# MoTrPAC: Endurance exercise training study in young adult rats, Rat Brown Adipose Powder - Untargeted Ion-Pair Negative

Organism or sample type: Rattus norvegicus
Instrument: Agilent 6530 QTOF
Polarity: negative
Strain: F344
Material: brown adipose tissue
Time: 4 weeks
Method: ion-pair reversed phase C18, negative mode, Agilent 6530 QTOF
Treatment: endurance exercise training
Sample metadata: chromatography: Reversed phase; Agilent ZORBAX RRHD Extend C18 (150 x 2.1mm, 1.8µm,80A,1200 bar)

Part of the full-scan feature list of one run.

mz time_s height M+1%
358.948 445 5.1e3 -
416.981 445 4.2e3 -
176.989 445 3.9e3 -
258.992 445 3.0e3 -
382.013 445 2.3e3 -
236.972 446 7.1e3 -
316.980 446 5.7e3 -
516.957 446 3.9e3 -
392.966 446 3.7e3 -
334.980 446 3.4e3 -
482.986 446 3.3e3 -
356.992 446 2.9e3 -
318.977 446 2.8e3 -
117.930 446 2.7e3 -
173.014 446 2.4e3 -
340.996 447 1.1e4 12
505.001 447 9.9e3 -
398.983 447 9.3e3 -
480.986 447 6.9e3 -
498.985 447 6.4e3 26
700.118 447 3.5e3 -
556.973 447 3.2e3 -
350.979 447 2.9e3 -
562.987 447 2.6e3 -
476.963 447 2.5e3 -
520.991 447 2.4e3 -
394.962 447 2.3e3 -
305.024 448 8.9e3 -
387.027 448 8.0e3 17
580.986 448 4.0e3 -
587.005 448 3.5e3 -
169.012 448 3.1e3 -
540.971 448 2.6e3 -
244.999 448 2.4e3 -
424.004 448 2.3e3 -
171.988 449 3.5e3 -
408.997 449 3.0e3 -
466.993 450 3.4e3 -
442.970 450 3.0e3 -
507.003 450 2.8e3 -
384.985 450 2.3e3 -
548.989 450 2.3e3 -
189.008 451 8.6e3 -
187.981 451 7.2e3 -
342.995 451 5.5e3 -
113.023 451 5.1e3 -
431.012 451 4.3e3 -
157.012 451 3.9e3 -
185.006 451 3.7e3 -
349.011 451 2.7e3 -
103.004 452 1.3e4 -
606.997 452 5.1e3 -
1024.006 452 4.1e3 -
85.028 452 3.2e3 -
584.981 452 2.4e3 -
75.009 452 2.4e3 -
421.004 452 2.4e3 -
892.121 452 2.3e3 -
87.009 453 5.6e3 -
474.970 453 4.8e3 -
437.004 453 4.3e3 -
424.999 453 4.3e3 -
502.984 453 3.6e3 -
600.975 453 3.4e3 -
115.996 453 3.1e3 -
914.103 453 2.4e3 -
213.002 453 2.4e3 -
293.176 453 2.3e3 -
459.030 454 9.9e3 -
339.010 454 6.0e3 -
78.960 454 5.1e3 -
328.937 454 4.8e3 -
348.969 454 3.7e3 -
502.991 454 3.7e3 -
342.074 454 3.5e3 -
439.983 454 3.4e3 -
432.113 454 2.9e3 -
580.131 454 2.9e3 -
534.981 454 2.8e3 -
442.979 454 2.6e3 -
415.001 455 6.5e3 -
320.093 455 6.3e3 20
497.001 455 4.6e3 -
236.948 455 3.9e3 -
370.989 455 3.2e3 -
254.966 455 2.7e3 -
382.944 455 2.4e3 -
313.990 456 6.4e3 -
490.989 456 5.2e3 -
408.989 456 4.8e3 -
572.990 456 4.3e3 -
524.979 456 2.7e3 -
476.961 456 2.5e3 -
333.000 457 4.0e3 -
282.958 457 4.0e3 -
132.925 458 9.3e3 -
374.994 458 7.7e3 -
276.943 458 5.5e3 -
292.991 458 4.7e3 -
473.032 458 3.7e3 -
